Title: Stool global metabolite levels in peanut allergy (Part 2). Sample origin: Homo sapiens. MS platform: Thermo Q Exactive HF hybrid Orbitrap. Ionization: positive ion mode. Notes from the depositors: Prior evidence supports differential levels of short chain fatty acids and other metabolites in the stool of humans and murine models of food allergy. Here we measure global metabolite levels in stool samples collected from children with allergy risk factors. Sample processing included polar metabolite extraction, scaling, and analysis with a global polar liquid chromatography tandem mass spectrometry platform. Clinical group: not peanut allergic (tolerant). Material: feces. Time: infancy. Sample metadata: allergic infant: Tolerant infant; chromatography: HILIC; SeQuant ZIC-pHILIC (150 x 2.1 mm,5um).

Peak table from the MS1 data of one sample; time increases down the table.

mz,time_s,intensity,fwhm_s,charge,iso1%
206.1027,639,2.9e5,25,-,-
158.0816,639,2.2e5,22,-,-
284.1225,639,1.9e5,14,-,-
241.1283,639,1.8e5,26,1,17
225.1208,639,1.8e5,16,-,-
90.0920,639,1.2e5,31,-,-
186.0767,639,1.2e5,9,-,-
140.0709,641,2.5e5,18,-,-
259.1299,641,2.4e5,15,-,-
190.0709,641,1.9e5,6,-,-
240.0874,642,5.3e5,12,1,11
259.1276,642,2.0e5,19,-,-
228.0969,642,1.6e5,19,-,-
277.1408,642,1.2e5,27,-,-
240.0858,643,4.7e5,12,1,13
272.1225,643,2.0e5,23,1,18
180.1022,645,5.1e5,19,-,-
224.1130,645,4.7e5,14,1,9
228.0986,645,2.0e5,17,-,-
190.1271,645,1.4e5,15,-,-
260.1251,646,2.7e5,16,-,-
272.1253,646,2.5e5,23,1,14
150.0588,646,2.2e5,16,-,-
234.0780,646,1.8e5,36,-,-
171.1496,646,1.8e5,60,-,-
120.0893,646,1.6e5,6,-,-
146.9808,646,1.2e5,39,-,-
175.0719,648,4.9e5,14,-,-
202.1078,648,4.3e5,26,-,-
232.1190,648,2.6e5,15,-,-
273.1067,648,2.1e5,18,1,15
260.1229,648,2.1e5,18,-,-
298.1209,648,1.6e5,14,-,-
236.1119,648,1.5e5,18,-,-
277.1379,648,1.4e5,27,-,-
185.1649,648,1.2e5,17,-,-
203.0529,649,6.3e5,10,-,-
72.0815,649,5.2e5,45,-,-
198.0975,649,5.2e5,14,-,-
224.1136,649,3.7e5,8,1,11
190.0715,649,2.4e5,8,-,-
273.1092,649,2.3e5,12,-,-
233.1142,649,2.1e5,17,-,-
236.1138,649,1.8e5,19,-,-
240.0989,649,1.8e5,15,-,-
286.1381,649,1.7e5,18,-,-
244.1391,649,1.7e5,14,-,-
194.1025,649,1.3e5,26,-,-
270.1796,649,1.3e5,24,-,-
120.0418,650,4.3e5,7,3,13
232.1168,650,2.2e5,14,-,-
149.1005,650,1.8e5,11,-,-
120.0895,652,4.7e5,7,-,-
360.2258,652,2.5e5,14,1,26
355.2067,652,2.5e5,36,1,20
247.1833,652,2.1e5,16,-,-
286.1410,652,2.1e5,17,-,-
240.0965,652,1.4e5,23,-,-
202.0696,652,1.3e5,20,-,-
202.1081,653,3.0e5,15,-,-
360.2219,653,2.6e5,19,1,25
164.0852,653,2.5e5,5,-,-
107.0659,653,2.2e5,12,-,-
244.1416,653,2.0e5,15,-,-
121.0629,653,1.5e5,8,-,-
305.0826,653,1.2e5,32,-,-
226.0829,654,2.7e5,15,-,-
202.0718,654,2.6e5,13,-,-
234.0983,654,1.7e5,57,-,-
163.1332,654,1.5e5,32,-,-
233.1120,654,1.5e5,19,-,-
164.0299,654,1.4e5,15,-,-
280.0860,656,2.6e5,12,-,-
156.0412,656,1.4e5,16,-,-
204.0871,657,6.1e5,19,-,-
120.0898,657,5.2e5,9,-,-
226.0808,657,2.9e5,16,-,-
280.0833,657,2.4e5,16,-,-
231.1462,657,1.3e5,27,-,-
249.1455,657,1.3e5,17,-,-
118.0797,659,8.1e5,13,-,-
305.1327,659,4.8e5,14,1,11
164.0852,659,4.0e5,12,-,-
219.1348,659,2.6e5,21,1,14
120.0427,659,2.6e5,8,-,-
276.1929,659,2.6e5,20,-,-
219.1330,659,2.4e5,16,1,16
355.2104,659,2.2e5,34,1,21
187.0698,659,1.5e5,9,-,-
162.0765,659,1.5e5,12,-,-
158.1180,659,1.4e5,24,-,-
231.1440,659,1.2e5,21,-,-
132.0771,660,4.3e5,17,-,-
178.0590,660,3.8e5,13,-,-
168.1022,660,3.8e5,27,-,-
276.1902,660,3.2e5,16,-,-
147.0845,660,2.4e5,8,-,-
113.1078,660,2.3e5,21,-,-
157.0743,660,2.0e5,13,-,-
229.0829,660,1.9e5,13,-,-
178.0714,660,1.8e5,9,-,-
249.1432,660,1.4e5,17,-,-
149.1006,660,1.4e5,13,-,-
232.1021,660,1.3e5,18,-,-
89.1080,661,7.2e5,42,-,-
160.1336,661,6.3e5,5,-,-
305.1353,661,4.1e5,16,1,13
187.0708,661,2.1e5,13,-,-
258.1081,661,1.6e5,17,-,-
139.0182,662,3.5e5,23,-,-
229.0808,662,1.7e5,16,-,-
159.0767,664,5.9e5,10,-,-
90.0709,664,3.9e5,4,-,-
144.9826,664,3.6e5,58,-,-
90.0398,664,2.8e5,8,-,-
307.1513,664,2.3e5,21,1,19
204.0987,664,1.8e5,20,-,-
140.0347,664,1.6e5,5,-,-
258.1110,664,1.3e5,17,-,-
186.0765,664,1.3e5,15,-,-
185.1655,664,1.2e5,17,-,-
205.0828,665,1.2e5,24,-,-
214.0712,666,7.0e5,8,1,6
351.2289,666,5.1e5,16,1,18
90.0706,666,4.7e5,5,1,11
206.1391,666,3.8e5,8,-,-
204.0971,666,1.9e5,13,-,-
86.0970,666,1.7e5,10,-,-
253.0782,666,1.6e5,13,-,-
133.0612,666,1.6e5,14,-,-
180.1023,666,1.6e5,17,-,-
155.0818,666,1.2e5,5,-,-
90.0401,668,7.5e5,7,-,-
270.1571,668,5.0e5,15,1,12
307.1481,668,2.4e5,21,1,19
244.1060,668,1.7e5,13,2,39
244.1084,668,1.6e5,15,2,42
204.0874,668,1.4e5,17,-,-
591.2524,668,1.2e5,17,-,-
351.2262,669,5.6e5,15,1,20
90.0863,669,1.4e5,14,-,-
214.0716,670,7.2e5,5,-,-
159.0770,670,3.7e5,8,-,-
206.1392,670,3.4e5,8,-,-
243.1462,670,2.1e5,15,-,-
255.1075,670,1.4e5,10,-,-
253.0809,670,1.3e5,20,-,-
88.0763,670,1.3e5,28,-,-
220.0259,670,1.2e5,11,-,-
464.1895,672,5.6e5,19,1,25
203.0529,672,4.3e5,16,-,-
327.1282,672,1.9e5,15,-,-
210.0751,672,1.9e5,7,-,-
214.0915,672,1.9e5,56,-,-
243.1438,672,1.6e5,16,-,-
232.0803,672,1.3e5,27,-,-
178.1080,672,1.2e5,17,-,-
278.1247,672,1.2e5,18,-,-
270.1547,673,5.2e5,15,1,13
259.1411,673,3.5e5,14,1,18
190.1068,673,1.7e5,17,-,-
203.1398,673,1.6e5,9,-,-
146.9808,673,1.4e5,18,-,-
255.1049,673,1.3e5,13,-,-
159.1133,673,1.2e5,14,-,-
229.1300,674,6.4e5,11,-,-
464.1856,674,5.3e5,18,1,26
72.0815,674,4.2e5,37,-,-
213.0991,674,3.0e5,61,-,-
198.0974,674,2.6e5,18,-,-
139.0182,674,2.4e5,23,-,-
210.0769,674,2.4e5,11,-,-
233.1253,674,2.4e5,19,-,-
217.0732,674,2.0e5,13,-,-
327.1312,674,2.0e5,18,-,-
155.0819,674,1.7e5,11,-,-
74.0972,674,1.7e5,87,-,-
90.0639,674,1.4e5,15,-,-
86.0970,674,1.4e5,23,-,-
347.2015,674,1.4e5,17,-,-
89.8527,674,1.3e5,17,-,-
278.1218,674,1.2e5,15,-,-
186.0766,674,1.2e5,11,-,-
131.0818,676,5.1e5,18,-,-
239.1379,676,4.3e5,16,1,15
259.1390,676,3.9e5,14,1,16
218.1272,676,3.0e5,11,-,-
218.1259,676,2.9e5,16,-,-
203.1748,676,2.6e5,7,-,-
261.1456,676,2.5e5,15,-,-
224.0560,676,2.4e5,13,-,-
127.0262,676,2.1e5,9,-,-
233.1234,676,1.9e5,17,-,-
274.1046,676,1.9e5,12,-,-
279.1172,677,4.9e5,12,-,-
190.1080,677,1.9e5,15,-,-
203.1018,677,1.5e5,28,-,-
258.1573,677,1.4e5,18,-,-
288.1202,677,1.4e5,15,-,-
261.1432,679,2.1e5,22,-,-
144.0660,679,1.7e5,28,-,-
224.0542,679,1.7e5,13,-,-
168.1024,679,1.3e5,6,-,-
202.1172,679,1.3e5,9,-,-
214.0829,679,1.3e5,7,-,-
279.1196,680,6.4e5,9,-,-
126.0482,680,4.6e5,6,-,-
212.0538,680,4.3e5,10,-,-
132.0659,680,4.0e5,13,-,-
291.1533,680,1.9e5,15,-,-
128.0709,680,1.8e5,14,-,-
145.0442,680,1.8e5,8,-,-
148.0927,680,1.7e5,13,-,-
206.1395,680,1.6e5,6,-,-
110.0718,680,1.5e5,8,-,-
273.0762,680,1.5e5,7,-,-
217.0811,680,1.5e5,15,-,-
262.0904,680,1.4e5,10,-,-
347.2054,680,1.4e5,14,-,-
403.2282,680,1.4e5,22,-,-
127.1233,680,1.3e5,14,-,-
239.1398,681,4.6e5,16,-,-
202.0710,681,2.6e5,10,-,-
198.0979,681,2.1e5,12,-,-
217.0829,681,2.1e5,16,-,-
84.0812,681,1.9e5,6,-,-
102.0919,681,1.6e5,16,-,-
258.1545,681,1.5e5,15,-,-
255.0983,683,7.3e5,13,1,20
180.1021,683,1.6e5,15,-,-
273.0736,683,1.4e5,12,-,-
125.9962,685,7.0e5,9,-,-
203.1034,685,3.2e5,15,-,-
212.0538,685,2.7e5,7,-,-
393.0752,685,2.1e5,10,-,-
190.0233,685,1.8e5,12,-,-
204.0875,685,1.8e5,21,-,-
125.6865,685,1.5e5,13,-,-
398.0308,685,1.5e5,15,-,-
125.9710,685,1.4e5,14,-,-
269.1119,687,7.3e5,13,1,20
203.1755,687,6.8e5,15,-,-
147.0436,687,6.5e5,10,-,-
302.1331,687,5.7e5,23,-,-
376.0493,687,4.2e5,12,-,-
189.0755,687,3.9e5,10,-,-
376.0527,687,3.7e5,10,-,-
108.0118,687,2.4e5,14,-,-
233.1119,687,2.3e5,18,-,-
127.0193,687,2.2e5,11,-,-
398.0355,687,1.9e5,8,-,-
146.6534,687,1.9e5,18,-,-
393.0803,687,1.9e5,9,-,-
202.1190,687,1.9e5,23,-,-
110.0275,687,1.7e5,9,-,-
150.0585,687,1.7e5,15,-,-
238.0932,687,1.6e5,18,-,-
130.0227,687,1.5e5,9,-,-
202.2282,687,1.2e5,13,-,-
302.1357,688,5.6e5,21,-,-
203.1173,688,5.2e5,25,-,-
127.0218,688,4.5e5,14,-,-
233.1141,688,2.6e5,15,-,-
287.1362,688,2.0e5,17,-,-
238.0910,688,1.9e5,20,-,-
182.0454,688,1.6e5,13,-,-
149.9999,688,1.6e5,12,-,-
220.0810,688,1.5e5,14,-,-
316.1854,688,1.4e5,11,-,-
169.9860,688,1.4e5,8,-,-
171.1130,689,4.3e5,17,-,-
131.0819,689,2.4e5,14,-,-
283.1021,689,2.2e5,14,-,-
155.1546,689,2.1e5,43,-,-
133.1055,689,1.7e5,12,-,-
160.0971,689,1.7e5,10,-,-
288.1173,689,1.6e5,29,-,-
274.1018,689,1.5e5,13,-,-
354.1389,689,1.4e5,8,-,-
203.1755,690,7.6e5,15,-,-
241.1288,690,4.7e5,15,1,8
101.0716,690,4.4e5,13,-,-
125.9973,690,4.0e5,9,-,-
166.0866,690,3.4e5,17,-,-
287.1334,690,3.1e5,14,-,-
169.0586,690,3.1e5,11,-,-
267.0985,690,2.6e5,11,-,-
163.1331,690,1.7e5,34,-,-
172.0969,690,1.7e5,12,-,-
244.1415,690,1.6e5,17,-,-
335.1903,690,1.5e5,8,-,-
354.2830,690,1.4e5,13,-,-
234.1340,690,1.4e5,23,-,-
284.1964,690,1.2e5,12,-,-
356.2891,690,1.2e5,11,-,-
174.0877,690,1.2e5,5,-,-
129.1027,692,4.5e5,15,-,-
144.9825,692,4.1e5,33,-,-
101.0713,692,3.8e5,14,-,-
169.1338,692,3.8e5,23,-,-
147.1128,692,1.9e5,15,-,-
169.0975,692,1.8e5,41,-,-
147.5015,692,1.6e5,13,-,-
108.0120,692,1.6e5,6,-,-
188.5067,692,1.6e5,16,-,-
147.0124,692,1.4e5,9,-,-
189.7431,692,1.2e5,13,-,-
146.9809,693,1.9e5,18,-,-
244.1394,693,1.9e5,14,-,-
230.1506,693,1.6e5,20,-,-
196.0809,693,1.5e5,21,-,-
86.0969,693,1.4e5,25,-,-
144.1332,693,1.4e5,20,-,-
400.2087,693,1.3e5,11,-,-
189.0303,693,1.3e5,14,-,-
144.0715,693,1.2e5,10,-,-
84.0814,694,7.6e5,15,-,-
160.1082,694,3.4e5,19,-,-
252.1087,694,2.7e5,50,-,-
267.0960,694,2.2e5,15,-,-
141.5818,694,1.4e5,7,-,-
211.1448,694,1.3e5,10,-,-
331.1116,694,1.2e5,18,-,-
139.0182,696,3.8e5,20,-,-
252.1063,696,2.5e5,53,-,-
191.1160,696,1.9e5,7,-,-
120.1023,696,1.9e5,20,-,-
127.0869,696,1.9e5,13,-,-
256.0935,696,1.6e5,9,-,-
254.1483,696,1.5e5,13,-,-
126.0918,696,1.3e5,9,-,-
258.1095,696,1.2e5,14,-,-
173.0924,697,7.4e5,13,-,-
290.1356,697,3.5e5,21,1,13
169.1341,697,2.7e5,19,-,-
184.1082,697,2.7e5,17,-,-
147.0962,697,1.9e5,13,-,-
254.1510,697,1.4e5,15,-,-
144.0706,697,1.4e5,16,-,-
203.1185,699,5.3e5,44,-,-
273.0761,699,4.1e5,12,-,-
189.1713,699,2.4e5,6,-,-
535.2272,699,1.8e5,10,1,24
160.1335,699,1.6e5,10,-,-
130.0773,699,1.2e5,9,-,-
290.1330,700,3.5e5,30,1,13
273.0735,700,3.4e5,14,-,-
535.2224,700,2.3e5,21,1,19
331.1148,700,1.4e5,8,-,-
259.2008,700,1.3e5,17,-,-
192.0862,702,5.6e5,6,-,-
176.1027,702,3.8e5,9,-,-
152.1283,702,2.6e5,30,-,-
266.1067,702,2.3e5,16,-,-
249.1150,702,2.2e5,11,-,-
289.1851,702,2.2e5,19,-,-
319.1985,702,2.1e5,10,-,-
147.9956,702,2.1e5,13,-,-
231.1332,702,1.9e5,14,-,-
192.0244,702,1.5e5,12,-,-
178.1077,702,1.5e5,6,-,-
245.1141,702,1.5e5,16,-,-
157.0610,702,1.5e5,14,-,-
235.1200,702,1.2e5,39,-,-
147.6331,703,2.9e5,14,-,-
130.0867,703,2.4e5,10,-,-
266.1044,703,2.4e5,16,-,-
148.4899,703,2.3e5,13,-,-
148.0422,703,2.3e5,8,-,-
203.1398,703,2.1e5,20,-,-
113.0002,703,1.4e5,7,-,-
319.1957,703,1.4e5,22,-,-
214.0909,703,1.4e5,13,-,-
289.1883,703,1.4e5,12,-,-
454.1956,703,1.4e5,10,-,-
147.6665,703,1.2e5,12,-,-
149.0579,705,6.2e5,15,-,-
202.0720,705,3.6e5,6,1,11
158.0448,705,3.5e5,13,-,-
173.0560,705,2.5e5,10,-,-
231.1350,705,2.0e5,12,-,-
278.1220,705,1.8e5,14,-,-
436.1871,705,1.8e5,32,-,-
155.0428,705,1.7e5,10,-,-
157.0975,705,1.7e5,11,-,-
158.0816,705,1.5e5,11,-,-
130.0236,705,1.3e5,22,-,-
176.1033,706,8.4e5,15,-,-
192.0870,706,6.0e5,13,-,-
170.0426,706,4.1e5,8,-,-
278.1246,706,2.3e5,10,-,-
245.1116,706,1.9e5,13,-,-
298.1744,706,1.5e5,11,-,-
147.6348,706,1.2e5,13,-,-
256.1645,706,1.2e5,17,-,-
171.1497,707,3.5e5,7,-,-
203.1382,707,1.6e5,24,-,-
115.0869,707,1.2e5,16,-,-
226.0811,709,2.7e5,16,-,-
226.0830,709,2.7e5,13,-,-
